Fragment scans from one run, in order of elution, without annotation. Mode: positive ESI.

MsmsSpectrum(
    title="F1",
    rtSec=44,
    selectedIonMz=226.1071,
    Mz=np.array([101.053, 115.074, 141.041, 143.973, 153.022, 161.097, 170.066, 176.078, 184.094, 189.125, 192.063, 200.101, 207.123, 208.109, 212.993, 220.054, 224.093, 226.109]),
    i=np.array([65, 43, 54, 52, 39, 52, 43, 52, 36, 36, 41, 43, 55, 39, 55, 54, 38, 999])
)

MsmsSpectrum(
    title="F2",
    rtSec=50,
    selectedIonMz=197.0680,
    Mz=np.array([112.048, 120.080, 121.110, 132.039, 133.042, 133.103, 140.045, 144.096, 151.076, 159.035, 168.974, 174.033, 175.112, 182.043, 188.061, 191.985, 193.003, 197.069]),
    i=np.array([55, 90, 60, 74, 60, 44, 148, 85, 47, 93, 49, 47, 60, 60, 82, 74, 52, 999])
)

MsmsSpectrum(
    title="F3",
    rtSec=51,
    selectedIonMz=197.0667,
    Mz=np.array([97.068, 107.011, 113.029, 120.080, 129.101, 138.090, 139.046, 139.074, 140.043, 157.039, 167.069, 174.970, 177.010, 180.054, 181.156, 185.974, 187.082, 197.069]),
    i=np.array([141, 160, 91, 128, 169, 132, 155, 114, 260, 110, 150, 119, 182, 119, 114, 164, 105, 999])
)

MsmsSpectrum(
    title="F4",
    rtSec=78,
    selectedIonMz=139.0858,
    Mz=np.array([97.029, 98.986, 119.038, 121.029, 124.062, 139.084]),
    i=np.array([78, 63, 94, 63, 112, 999])
)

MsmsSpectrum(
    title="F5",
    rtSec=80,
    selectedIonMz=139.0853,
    Mz=np.array([94.062, 98.975, 111.092, 117.995, 124.065, 128.013, 139.086]),
    i=np.array([69, 99, 99, 69, 155, 54, 999])
)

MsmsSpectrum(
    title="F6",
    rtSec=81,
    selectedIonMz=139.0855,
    Mz=np.array([96.069, 98.952, 102.968, 124.062, 139.085]),
    i=np.array([102, 98, 77, 171, 999])
)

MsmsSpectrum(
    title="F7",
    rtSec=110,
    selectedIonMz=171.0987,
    Mz=np.array([83.086, 84.959, 149.022, 149.940, 150.012, 171.100]),
    i=np.array([69, 87, 48, 105, 66, 999])
)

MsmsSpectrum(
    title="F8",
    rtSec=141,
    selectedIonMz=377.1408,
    Mz=np.array([84.079, 120.074, 125.058, 129.102, 162.077, 184.070, 187.104, 216.025, 218.096, 238.119, 241.133, 263.143, 276.168, 300.681, 307.110, 319.138, 375.179, 377.141]),
    i=np.array([174, 87, 87, 71, 79, 63, 111, 63, 85, 71, 71, 77, 66, 106, 79, 90, 82, 999])
)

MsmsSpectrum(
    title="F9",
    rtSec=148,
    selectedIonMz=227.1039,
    Mz=np.array([96.054, 98.970, 105.033, 119.093, 121.099, 126.048, 127.005, 135.049, 145.022, 149.066, 158.009, 161.061, 163.032, 178.055, 199.082, 205.090, 207.053, 227.104]),
    i=np.array([84, 67, 67, 101, 74, 57, 67, 77, 77, 67, 67, 124, 111, 91, 61, 286, 84, 999])
)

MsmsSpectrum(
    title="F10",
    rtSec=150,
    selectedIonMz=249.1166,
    Mz=np.array([100.989, 137.011, 138.999, 139.053, 145.015, 157.050, 163.025, 175.077, 177.040, 181.037, 182.073, 183.074, 189.048, 206.098, 207.019, 207.053, 227.101, 249.116]),
    i=np.array([39, 47, 62, 73, 73, 44, 60, 33, 37, 83, 46, 141, 32, 34, 47, 112, 93, 999])
)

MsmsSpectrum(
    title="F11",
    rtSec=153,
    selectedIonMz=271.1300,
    Mz=np.array([120.046, 145.016, 148.058, 154.082, 156.076, 163.026, 181.044, 197.058, 207.053, 214.202, 218.105, 223.167, 226.068, 232.135, 240.111, 249.121, 251.083, 271.129]),
    i=np.array([42, 74, 45, 51, 46, 97, 80, 45, 144, 52, 45, 45, 56, 46, 56, 97, 45, 999])
)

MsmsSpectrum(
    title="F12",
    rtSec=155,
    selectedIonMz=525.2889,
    Mz=np.array([120.080, 132.105, 159.046, 172.106, 175.152, 192.116, 221.099, 239.112, 269.114, 276.032, 293.142, 299.113, 308.040, 337.069, 357.155, 382.657, 396.191, 525.290]),
    i=np.array([116, 57, 46, 46, 56, 65, 49, 46, 44, 62, 67, 57, 56, 48, 51, 60, 52, 999])
)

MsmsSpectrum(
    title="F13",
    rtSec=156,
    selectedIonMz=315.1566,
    Mz=np.array([80.053, 89.059, 100.991, 133.086, 145.015, 149.056, 155.097, 159.090, 163.026, 181.041, 189.078, 207.049, 231.050, 251.081, 258.219, 283.193, 293.144, 315.159]),
    i=np.array([119, 193, 99, 160, 185, 72, 72, 76, 95, 146, 68, 142, 138, 191, 88, 95, 121, 999])
)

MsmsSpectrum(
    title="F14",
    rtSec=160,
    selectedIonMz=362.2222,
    Mz=np.array([80.053, 89.059, 90.062, 91.062, 98.063, 102.066, 111.073, 120.076, 124.083, 131.071, 133.085, 134.090, 155.094, 177.112, 239.152, 297.110, 359.687, 360.185]),
    i=np.array([267, 999, 106, 80, 80, 284, 100, 135, 87, 74, 906, 100, 137, 387, 69, 69, 65, 122])
)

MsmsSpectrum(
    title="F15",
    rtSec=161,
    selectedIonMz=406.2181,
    Mz=np.array([80.053, 89.059, 90.065, 102.066, 107.071, 111.073, 124.082, 133.084, 144.074, 155.098, 166.088, 177.076, 177.113, 210.118, 254.139, 403.712, 404.211, 406.218]),
    i=np.array([63, 702, 42, 186, 53, 48, 110, 298, 102, 71, 114, 38, 181, 53, 43, 136, 115, 999])
)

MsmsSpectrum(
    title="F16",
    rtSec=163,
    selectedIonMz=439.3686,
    Mz=np.array([80.074, 87.067, 89.082, 102.093, 124.113, 133.120, 144.114, 155.140, 166.134, 177.158, 188.152, 199.177, 210.170, 221.195, 232.190, 428.375, 435.337, 439.367]),
    i=np.array([105, 107, 999, 131, 97, 845, 432, 188, 818, 831, 516, 184, 281, 282, 229, 175, 112, 333])
)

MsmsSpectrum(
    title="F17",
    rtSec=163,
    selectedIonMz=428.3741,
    Mz=np.array([80.076, 89.082, 90.085, 102.095, 107.094, 111.102, 124.114, 133.120, 144.113, 146.133, 155.140, 177.157, 189.121, 221.195, 228.195, 346.292, 425.824, 426.336]),
    i=np.array([265, 999, 51, 338, 49, 103, 193, 752, 71, 107, 186, 199, 41, 76, 41, 41, 69, 113])
)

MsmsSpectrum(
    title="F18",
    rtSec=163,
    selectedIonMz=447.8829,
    Mz=np.array([80.075, 89.082, 102.094, 124.112, 133.119, 144.114, 155.139, 163.070, 166.134, 175.141, 177.161, 181.084, 188.153, 199.175, 210.171, 221.197, 251.148, 446.270]),
    i=np.array([150, 841, 163, 204, 999, 158, 158, 101, 400, 91, 222, 122, 363, 105, 131, 96, 193, 95])
)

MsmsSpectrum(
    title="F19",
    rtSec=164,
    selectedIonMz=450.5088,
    Mz=np.array([80.096, 87.089, 89.106, 102.121, 124.146, 133.155, 144.151, 146.169, 155.179, 166.177, 177.204, 188.202, 199.230, 210.226, 221.253, 447.471, 447.971, 448.470]),
    i=np.array([287, 123, 999, 313, 310, 980, 129, 120, 335, 182, 591, 156, 82, 99, 103, 130, 195, 85])
)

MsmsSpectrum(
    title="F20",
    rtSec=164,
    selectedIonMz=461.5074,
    Mz=np.array([80.095, 87.088, 89.105, 90.111, 102.120, 111.130, 124.143, 133.156, 134.157, 144.152, 146.169, 155.180, 166.177, 175.188, 177.205, 188.200, 221.253, 265.307]),
    i=np.array([54, 109, 999, 48, 112, 61, 97, 872, 73, 378, 66, 123, 151, 74, 313, 83, 121, 54])
)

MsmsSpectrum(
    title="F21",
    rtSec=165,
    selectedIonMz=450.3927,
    Mz=np.array([80.075, 83.109, 84.100, 89.081, 102.094, 124.113, 131.103, 133.120, 134.113, 144.115, 146.131, 155.105, 159.040, 168.156, 175.145, 177.162, 199.180, 221.195]),
    i=np.array([155, 116, 65, 999, 315, 346, 130, 834, 73, 153, 256, 81, 65, 102, 167, 187, 65, 71])
)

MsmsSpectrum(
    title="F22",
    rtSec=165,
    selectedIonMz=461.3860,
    Mz=np.array([87.066, 89.082, 90.083, 102.095, 107.095, 122.097, 124.108, 133.119, 134.121, 144.113, 165.142, 166.134, 177.160, 188.151, 221.198, 241.184, 283.253, 461.388]),
    i=np.array([148, 999, 135, 101, 143, 98, 226, 947, 116, 389, 101, 303, 394, 308, 256, 98, 103, 118])
)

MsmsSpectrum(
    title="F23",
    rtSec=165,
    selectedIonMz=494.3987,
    Mz=np.array([80.074, 87.065, 89.082, 102.093, 124.114, 133.119, 144.114, 146.132, 155.140, 166.134, 168.150, 177.158, 188.153, 210.171, 221.194, 491.390, 491.892, 494.401]),
    i=np.array([47, 23, 312, 65, 52, 203, 114, 37, 57, 101, 22, 81, 57, 47, 39, 89, 107, 999])
)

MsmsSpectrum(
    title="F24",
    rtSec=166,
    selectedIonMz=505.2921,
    Mz=np.array([80.054, 87.043, 89.058, 90.065, 111.072, 124.081, 133.085, 134.087, 144.077, 146.093, 155.098, 166.088, 175.094, 177.111, 188.105, 199.126, 221.135, 283.176]),
    i=np.array([81, 120, 999, 58, 43, 91, 653, 84, 370, 76, 151, 360, 80, 458, 176, 60, 84, 51])
)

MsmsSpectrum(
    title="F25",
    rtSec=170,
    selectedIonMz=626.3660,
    Mz=np.array([80.054, 87.042, 89.059, 102.068, 124.080, 133.086, 144.077, 146.093, 155.098, 166.089, 177.112, 188.101, 199.126, 210.118, 221.134, 623.333, 623.841, 624.346]),
    i=np.array([171, 159, 999, 139, 191, 965, 262, 192, 350, 225, 526, 199, 133, 115, 120, 157, 89, 91])
)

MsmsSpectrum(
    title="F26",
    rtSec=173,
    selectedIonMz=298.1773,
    Mz=np.array([83.083, 123.084, 126.092, 127.091, 166.086, 178.063, 180.108, 197.101, 212.130, 213.143, 225.139, 227.158, 240.153, 255.103, 269.132, 271.137, 273.156, 285.162]),
    i=np.array([306, 194, 999, 199, 245, 158, 158, 189, 652, 372, 525, 168, 158, 158, 280, 377, 178, 872])
)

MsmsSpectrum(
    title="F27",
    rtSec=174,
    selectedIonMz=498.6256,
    Mz=np.array([80.054, 87.042, 89.058, 102.066, 124.080, 133.085, 134.087, 144.077, 146.092, 155.100, 164.102, 166.089, 177.113, 199.128, 221.143, 305.158, 496.599, 496.928]),
    i=np.array([360, 120, 999, 474, 92, 663, 76, 256, 70, 147, 56, 210, 356, 95, 63, 64, 263, 70])
)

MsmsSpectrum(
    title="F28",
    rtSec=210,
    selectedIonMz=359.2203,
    Mz=np.array([111.065, 192.967, 209.139, 219.087, 239.068, 242.071, 272.118, 286.176, 323.172, 359.221]),
    i=np.array([97, 47, 101, 60, 80, 44, 40, 60, 74, 999])
)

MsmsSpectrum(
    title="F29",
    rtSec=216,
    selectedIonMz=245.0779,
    Mz=np.array([108.929, 175.039, 196.077, 198.982, 207.134, 222.056, 243.087, 245.080]),
    i=np.array([45, 81, 91, 81, 71, 58, 175, 999])
)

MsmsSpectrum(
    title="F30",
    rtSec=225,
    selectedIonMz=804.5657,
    Mz=np.array([334.274, 389.273, 411.258, 412.283, 413.265, 414.294, 415.293, 416.293, 432.303]),
    i=np.array([21, 27, 24, 98, 999, 631, 149, 24, 25])
)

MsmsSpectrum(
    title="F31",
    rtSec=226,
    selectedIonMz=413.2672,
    Mz=np.array([83.085, 95.087, 120.078, 148.113, 159.116, 167.085, 199.116, 206.184, 222.140, 234.224, 251.177, 252.238, 253.242, 356.275, 389.265, 393.762, 411.282, 413.269]),
    i=np.array([129, 106, 115, 129, 106, 106, 106, 110, 97, 134, 97, 120, 106, 175, 101, 106, 97, 999])
)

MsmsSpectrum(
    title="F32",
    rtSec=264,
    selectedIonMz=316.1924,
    Mz=np.array([85.061, 86.095, 113.086, 119.091, 135.044, 159.078, 183.090, 187.050, 189.093, 194.154, 195.132, 213.092, 231.101, 258.142, 274.170, 306.161, 313.253, 316.193]),
    i=np.array([43, 184, 46, 69, 247, 47, 41, 37, 73, 90, 41, 144, 110, 38, 47, 38, 38, 999])
)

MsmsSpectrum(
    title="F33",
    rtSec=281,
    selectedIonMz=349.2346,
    Mz=np.array([171.997, 288.229, 329.309, 349.233]),
    i=np.array([41, 76, 35, 999])
)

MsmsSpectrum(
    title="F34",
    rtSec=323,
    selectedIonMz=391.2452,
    Mz=np.array([110.100, 123.043, 125.019, 135.118, 181.050, 195.139, 239.151, 289.206, 297.125, 331.219, 339.841, 353.163, 359.165, 389.232, 389.327, 391.244]),
    i=np.array([47, 75, 65, 37, 47, 55, 75, 55, 87, 97, 92, 42, 37, 60, 37, 999])
)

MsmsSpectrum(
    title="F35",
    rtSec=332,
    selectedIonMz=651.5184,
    Mz=np.array([85.946, 109.102, 178.983, 227.061, 305.266, 323.257, 325.119, 325.225, 335.148, 337.174, 351.251, 352.255, 353.252, 354.212, 355.202, 375.250, 499.877, 647.868]),
    i=np.array([26, 20, 24, 22, 27, 234, 24, 22, 24, 24, 999, 211, 25, 22, 52, 24, 21, 25])
)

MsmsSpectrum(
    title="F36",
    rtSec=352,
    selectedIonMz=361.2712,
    Mz=np.array([80.946, 146.102, 153.008, 185.100, 231.100, 244.849, 245.217, 270.897, 277.993, 303.078, 340.270, 359.236, 359.292, 361.269]),
    i=np.array([82, 72, 82, 115, 57, 47, 72, 79, 68, 50, 82, 86, 47, 999])
)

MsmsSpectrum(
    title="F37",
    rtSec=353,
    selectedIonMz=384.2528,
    Mz=np.array([81.073, 86.092, 128.100, 129.066, 131.049, 135.044, 136.046, 137.055, 143.083, 149.061, 161.063, 167.122, 171.079, 173.061, 201.100, 269.067, 271.244, 311.169]),
    i=np.array([168, 354, 143, 192, 360, 999, 267, 230, 149, 149, 434, 149, 130, 205, 155, 161, 136, 217])
)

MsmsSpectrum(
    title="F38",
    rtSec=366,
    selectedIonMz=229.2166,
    Mz=np.array([83.085, 89.058, 95.085, 97.102, 103.086, 117.092, 133.003, 134.991, 150.957, 162.986, 171.143, 187.032, 187.171, 189.008, 209.195, 215.059, 220.877, 229.218]),
    i=np.array([187, 214, 123, 160, 119, 210, 137, 128, 141, 123, 160, 132, 123, 233, 123, 287, 132, 999])
)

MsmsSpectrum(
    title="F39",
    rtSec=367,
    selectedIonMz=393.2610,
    Mz=np.array([101.058, 123.164, 124.079, 163.001, 169.153, 230.138, 233.227, 267.098, 275.165, 324.189, 333.241, 344.271, 393.261]),
    i=np.array([72, 32, 101, 61, 55, 84, 78, 61, 55, 41, 113, 75, 999])
)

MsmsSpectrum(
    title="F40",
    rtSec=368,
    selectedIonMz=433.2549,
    Mz=np.array([95.048, 121.103, 133.002, 151.084, 164.965, 165.094, 231.216, 233.188, 267.847, 311.267, 311.299, 323.283, 360.950, 373.232, 392.122, 416.369, 430.373, 433.254]),
    i=np.array([50, 130, 64, 108, 61, 149, 80, 83, 61, 61, 64, 64, 50, 97, 61, 72, 72, 999])
)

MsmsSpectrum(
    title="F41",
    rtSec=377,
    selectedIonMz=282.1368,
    Mz=np.array([141.068, 150.956, 153.059, 172.021, 180.078, 189.086, 201.101, 202.096, 212.089, 214.108, 215.103, 222.120, 233.902, 241.126, 242.126, 243.123, 252.125, 264.124]),
    i=np.array([146, 121, 129, 172, 129, 129, 155, 177, 155, 258, 271, 431, 134, 129, 181, 271, 999, 258])
)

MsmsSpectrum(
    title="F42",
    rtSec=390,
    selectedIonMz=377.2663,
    Mz=np.array([89.060, 125.019, 165.096, 178.027, 180.811, 191.108, 195.050, 225.046, 226.057, 248.170, 334.158, 334.198, 335.163, 336.173, 337.200, 339.171, 352.184, 377.268]),
    i=np.array([30, 49, 41, 32, 35, 48, 33, 42, 33, 39, 52, 42, 87, 48, 77, 33, 33, 999])
)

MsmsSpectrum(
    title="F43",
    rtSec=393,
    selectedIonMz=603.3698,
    Mz=np.array([119.084, 125.099, 133.103, 145.102, 159.119, 173.131, 185.099, 186.096, 199.146, 201.162, 215.179, 309.260, 310.247, 337.253, 355.262, 356.267, 373.277, 374.274]),
    i=np.array([100, 71, 67, 87, 75, 120, 117, 65, 123, 93, 139, 683, 73, 182, 999, 258, 204, 101])
)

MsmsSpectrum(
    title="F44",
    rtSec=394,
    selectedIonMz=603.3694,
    Mz=np.array([119.082, 133.100, 145.098, 147.114, 185.102, 186.099, 215.181, 245.151, 247.174, 259.182, 309.259, 310.235, 337.260, 338.255, 355.262, 356.265, 373.275, 455.142]),
    i=np.array([76, 78, 122, 56, 71, 86, 124, 60, 86, 58, 154, 88, 93, 58, 999, 251, 170, 60])
)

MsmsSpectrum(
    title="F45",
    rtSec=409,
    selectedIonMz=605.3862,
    Mz=np.array([107.084, 135.117, 149.134, 185.097, 189.165, 195.139, 215.176, 221.153, 229.192, 231.103, 247.172, 275.198, 321.259, 339.271, 340.275, 357.280, 358.282, 359.285]),
    i=np.array([24, 38, 32, 122, 31, 35, 25, 28, 34, 55, 29, 23, 36, 94, 47, 999, 222, 47])
)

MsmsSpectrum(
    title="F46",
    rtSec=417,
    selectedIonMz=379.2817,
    Mz=np.array([98.985, 161.010, 163.004, 235.128, 275.121, 301.256, 377.295, 379.281]),
    i=np.array([57, 39, 34, 76, 76, 39, 47, 999])
)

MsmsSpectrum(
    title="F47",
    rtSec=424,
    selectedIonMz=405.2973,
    Mz=np.array([110.111, 138.054, 197.080, 206.959, 282.854, 287.145, 339.228, 357.226, 357.260, 360.333, 401.126, 403.286, 405.302]),
    i=np.array([107, 95, 46, 63, 63, 58, 66, 43, 52, 35, 46, 98, 999])
)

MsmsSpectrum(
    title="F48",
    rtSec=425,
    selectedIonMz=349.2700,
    Mz=np.array([198.088, 349.273]),
    i=np.array([65, 999])
)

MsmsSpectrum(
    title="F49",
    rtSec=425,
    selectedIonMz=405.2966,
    Mz=np.array([141.067, 228.134, 238.081, 321.192, 321.796, 331.260, 339.215, 339.242, 349.136, 349.261, 371.089, 403.286, 405.299]),
    i=np.array([58, 75, 30, 36, 50, 69, 41, 94, 47, 50, 72, 52, 999])
)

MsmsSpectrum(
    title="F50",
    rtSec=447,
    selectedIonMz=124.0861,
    Mz=np.array([83.056, 124.086]),
    i=np.array([87, 999])
)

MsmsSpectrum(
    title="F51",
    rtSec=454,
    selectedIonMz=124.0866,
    Mz=np.array([74.937, 124.087]),
    i=np.array([29, 999])
)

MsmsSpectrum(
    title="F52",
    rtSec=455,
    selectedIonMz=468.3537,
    Mz=np.array([95.084, 123.083, 137.056, 150.064, 165.087, 181.158, 186.060, 204.073, 204.142, 213.139, 305.279, 325.291, 335.108, 400.289, 465.368, 466.280, 466.373, 468.358]),
    i=np.array([65, 65, 75, 52, 85, 52, 72, 70, 87, 67, 320, 57, 62, 52, 82, 70, 125, 999])
)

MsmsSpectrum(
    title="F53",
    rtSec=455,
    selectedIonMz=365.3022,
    Mz=np.array([91.054, 95.079, 107.084, 119.086, 122.078, 173.129, 319.260, 320.150, 363.170, 363.290, 365.303]),
    i=np.array([227, 185, 227, 155, 134, 227, 309, 206, 206, 402, 999])
)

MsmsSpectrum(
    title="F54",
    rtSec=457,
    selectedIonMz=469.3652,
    Mz=np.array([79.053, 137.063, 142.976, 188.045, 214.078, 288.268, 290.208, 306.702, 373.187, 416.214, 429.166, 467.201, 469.367]),
    i=np.array([140, 99, 54, 77, 86, 81, 145, 63, 50, 122, 108, 113, 999])
)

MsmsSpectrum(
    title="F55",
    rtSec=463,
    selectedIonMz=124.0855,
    Mz=np.array([97.026, 107.057, 124.086]),
    i=np.array([52, 67, 999])
)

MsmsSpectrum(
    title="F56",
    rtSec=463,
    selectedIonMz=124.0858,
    Mz=np.array([97.030, 124.085]),
    i=np.array([50, 999])
)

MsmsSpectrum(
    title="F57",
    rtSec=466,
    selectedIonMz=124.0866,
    Mz=np.array([83.062, 124.087]),
    i=np.array([185, 999])
)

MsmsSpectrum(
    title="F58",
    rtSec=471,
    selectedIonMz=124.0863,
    Mz=np.array([83.059, 124.085]),
    i=np.array([148, 999])
)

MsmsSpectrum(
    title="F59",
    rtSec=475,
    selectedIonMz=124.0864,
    Mz=np.array([83.061, 107.053, 124.088]),
    i=np.array([89, 68, 999])
)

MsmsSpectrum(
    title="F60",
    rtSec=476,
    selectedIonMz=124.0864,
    Mz=np.array([107.058, 124.085]),
    i=np.array([86, 999])
)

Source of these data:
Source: Homo sapiens
Instrument: maXis
Study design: Fecal samples from a twin cohort were analysed by untargeted LC-MS to find non-invasive biomarkers of disease severity in non-alcoholic fatty liver disease. Healthy participants are compared with people with liver cirrhosis.
Clinical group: healthy
Method: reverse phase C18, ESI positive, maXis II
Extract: methanol-water (1:1)
Material: feces
Title: twin study
Repository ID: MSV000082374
